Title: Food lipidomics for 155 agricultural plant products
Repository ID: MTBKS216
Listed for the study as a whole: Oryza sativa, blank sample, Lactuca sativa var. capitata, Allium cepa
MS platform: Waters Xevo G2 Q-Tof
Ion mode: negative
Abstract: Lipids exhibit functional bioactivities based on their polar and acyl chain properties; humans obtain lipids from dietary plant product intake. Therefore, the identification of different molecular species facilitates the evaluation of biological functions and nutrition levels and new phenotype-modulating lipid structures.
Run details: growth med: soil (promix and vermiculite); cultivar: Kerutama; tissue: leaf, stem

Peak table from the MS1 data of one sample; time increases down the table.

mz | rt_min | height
283.0007 | 0.50 | 2.5e2
197.1229 | 0.50 | 2.2e2
257.8224 | 0.51 | 6.3e2
134.9867 | 0.51 | 2.9e2
755.1042 | 0.51 | 2.7e2
188.9060 | 0.51 | 2.0e2
255.8265 | 0.51 | 4.3e2
195.8113 | 0.51 | 5.9e2
223.8378 | 0.51 | 2.7e2
299.0035 | 0.51 | 2.6e2
123.0556 | 0.51 | 2.4e2
100.9345 | 0.52 | 5.9e2
255.8211 | 0.52 | 3.9e2
137.0074 | 0.52 | 2.8e2
361.9805 | 0.52 | 2.4e2
158.9772 | 0.52 | 4.9e2
199.8055 | 0.52 | 4.9e2
174.9546 | 0.53 | 2.7e2
187.9409 | 0.53 | 2.0e2
206.9734 | 0.53 | 6.8e2
257.8185 | 0.53 | 6.7e2
385.0592 | 0.53 | 2.6e2
197.8104 | 0.54 | 4.7e2
251.0756 | 0.55 | 3.5e2
134.8616 | 0.55 | 3.3e2
295.0440 | 0.55 | 2.7e2
109.0395 | 0.56 | 7.4e2
259.8155 | 0.56 | 2.0e2
120.0178 | 0.57 | 2.2e2
160.8438 | 0.57 | 3.4e2
252.9939 | 0.57 | 2.9e2
142.9966 | 0.58 | 3.4e2
178.9772 | 0.59 | 5.5e2
144.8812 | 0.59 | 3.3e2
507.2925 | 0.59 | 2.2e2
132.8690 | 0.59 | 3.1e2
253.0001 | 0.59 | 3.3e2
134.0337 | 0.59 | 2.1e2
109.0418 | 0.60 | 6.8e2
106.0424 | 0.60 | 3.2e2
142.8865 | 0.60 | 3.0e2
229.8813 | 0.60 | 2.3e2
162.8390 | 0.61 | 5.9e2
257.8227 | 0.61 | 5.0e2
256.9568 | 0.61 | 2.3e2
187.9463 | 0.61 | 4.6e2
320.7163 | 0.61 | 3.7e2
341.0476 | 0.61 | 2.6e2
137.0120 | 0.61 | 3.3e2
182.9579 | 0.62 | 3.4e2
223.8408 | 0.62 | 2.5e2
252.9966 | 0.63 | 2.7e2
259.8176 | 0.63 | 1.9e2
100.9335 | 0.63 | 6.8e2
199.8022 | 0.64 | 2.4e2
187.8647 | 0.64 | 3.0e2
158.9745 | 0.65 | 5.7e2
178.9810 | 0.65 | 3.7e2
320.7206 | 0.65 | 2.2e2
255.8215 | 0.66 | 7.3e2
142.8818 | 0.66 | 3.0e2
341.0470 | 0.66 | 2.8e2
293.1777 | 0.66 | 6.6e2
256.9608 | 0.66 | 2.2e2
162.8423 | 0.68 | 3.5e2
507.2941 | 0.68 | 3.5e2
195.8110 | 0.68 | 4.1e2
253.0002 | 0.68 | 2.9e2
180.8408 | 0.69 | 7.6e2
261.8926 | 0.69 | 5.2e2
137.0078 | 0.69 | 3.2e2
223.8400 | 0.69 | 3.0e2
160.8406 | 0.69 | 4.4e2
134.8665 | 0.70 | 5.5e2
199.8108 | 0.70 | 3.0e2
136.8645 | 0.70 | 2.1e2
508.3112 | 0.70 | 2.0e2
144.9198 | 0.70 | 2.0e2
178.9752 | 0.71 | 3.7e2
299.0026 | 0.71 | 3.4e2
263.8930 | 0.71 | 2.5e2
320.7122 | 0.72 | 5.0e2
256.9564 | 0.72 | 4.5e2
187.9433 | 0.72 | 2.1e2
127.8702 | 0.72 | 2.8e2
144.8831 | 0.73 | 4.3e2
162.8377 | 0.73 | 2.1e2
206.9741 | 0.73 | 4.9e2
236.1070 | 0.73 | 2.6e2
125.8730 | 0.73 | 2.1e2
195.8139 | 0.74 | 4.5e2
199.8000 | 0.74 | 1.9e2
180.8386 | 0.74 | 5.5e2
293.1731 | 0.75 | 4.8e2
309.2086 | 0.75 | 3.6e2
671.4642 | 0.75 | 2.4e2
132.8660 | 0.75 | 3.2e2
161.0092 | 0.75 | 1.9e2
299.8689 | 0.76 | 2.5e2
137.0044 | 0.76 | 1.9e2
197.8053 | 0.77 | 5.4e2
134.8641 | 0.77 | 3.5e2
298.9998 | 0.77 | 3.0e2
303.9397 | 0.77 | 2.5e2
178.9792 | 0.78 | 8.3e2
257.8199 | 0.78 | 5.7e2
142.8827 | 0.78 | 3.9e2
187.8608 | 0.78 | 2.9e2
261.8922 | 0.79 | 5.0e2
162.9813 | 0.79 | 3.7e2
100.9273 | 0.79 | 3.3e2
199.8084 | 0.79 | 2.0e2
197.8087 | 0.79 | 7.0e2
137.0082 | 0.79 | 4.4e2
320.7163 | 0.79 | 2.0e2
146.9370 | 0.79 | 1.9e2
132.8653 | 0.80 | 2.3e2
187.8631 | 0.80 | 1.9e2
324.7155 | 0.81 | 5.9e2
180.8377 | 0.81 | 7.1e2
206.9715 | 0.82 | 3.6e2
318.7234 | 0.82 | 1.9e2
195.8091 | 0.82 | 3.9e2
220.8411 | 0.82 | 2.5e2
223.8398 | 0.82 | 2.1e2
125.8729 | 0.83 | 2.7e2
109.0391 | 0.83 | 7.0e2
178.9796 | 0.83 | 3.6e2
257.8232 | 0.84 | 3.2e2
142.8793 | 0.84 | 3.0e2
755.4097 | 0.84 | 2.5e2
134.8652 | 0.85 | 3.8e2
263.8910 | 0.85 | 3.6e2
753.4090 | 0.85 | 6.8e2
160.8422 | 0.86 | 4.8e2
303.9420 | 0.86 | 3.2e2
161.0067 | 0.86 | 2.6e2
146.9440 | 0.86 | 2.2e2
199.8061 | 0.86 | 3.1e2
132.8683 | 0.86 | 3.1e2
220.8485 | 0.86 | 3.0e2
707.3984 | 0.86 | 3.1e2
142.8818 | 0.86 | 2.4e2
162.8394 | 0.87 | 4.1e2
144.8813 | 0.87 | 2.5e2
322.7176 | 0.88 | 2.1e2
257.8211 | 0.89 | 5.0e2
770.3916 | 0.89 | 2.4e2
137.0072 | 0.89 | 4.4e2
299.8675 | 0.89 | 2.3e2
197.8082 | 0.90 | 6.2e2
206.9806 | 0.90 | 2.5e2
132.8658 | 0.91 | 3.1e2
737.4195 | 0.91 | 3.2e2
255.8226 | 0.92 | 6.8e2
223.8384 | 0.92 | 1.9e2
771.4051 | 0.92 | 4.0e2
265.1474 | 0.92 | 3.9e2
753.4122 | 0.92 | 7.6e2
743.3885 | 0.92 | 3.4e2
259.8156 | 0.92 | 2.6e2
252.9974 | 0.92 | 2.5e2
785.4246 | 0.93 | 5.8e2
800.4067 | 0.93 | 2.4e2
297.8708 | 0.93 | 2.0e2
773.3858 | 0.93 | 6.1e2
261.8916 | 0.94 | 4.8e2
146.9384 | 0.94 | 2.2e2
178.9748 | 0.94 | 4.2e2
136.8630 | 0.94 | 2.0e2
322.7133 | 0.95 | 4.5e2
174.9613 | 0.95 | 2.2e2
320.7148 | 0.96 | 3.0e2
770.3955 | 0.96 | 2.1e2
144.8799 | 0.96 | 2.7e2
305.9405 | 0.96 | 1.9e2
265.1511 | 0.97 | 4.0e2
210.9503 | 0.97 | 7.3e2
433.2585 | 0.97 | 4.4e2
120.0599 | 0.97 | 3.7e2
199.8052 | 0.97 | 2.6e2
263.8949 | 0.98 | 2.9e2
257.8210 | 0.98 | 6.1e2
206.9695 | 0.98 | 3.3e2
800.4020 | 0.98 | 2.8e2
142.8819 | 0.98 | 2.4e2
313.9721 | 0.98 | 2.0e2
162.8377 | 0.99 | 3.6e2
303.9375 | 0.99 | 2.4e2
305.9373 | 0.99 | 2.0e2
255.8243 | 1.00 | 3.4e2
197.8102 | 1.00 | 3.0e2
222.8401 | 1.00 | 3.5e2
297.1561 | 1.01 | 3.2e2
360.2755 | 1.01 | 3.0e2
162.9831 | 1.01 | 2.2e2
257.8234 | 1.02 | 3.4e2
148.0515 | 1.03 | 3.0e2
256.9510 | 1.03 | 3.1e2
134.8655 | 1.04 | 2.0e2
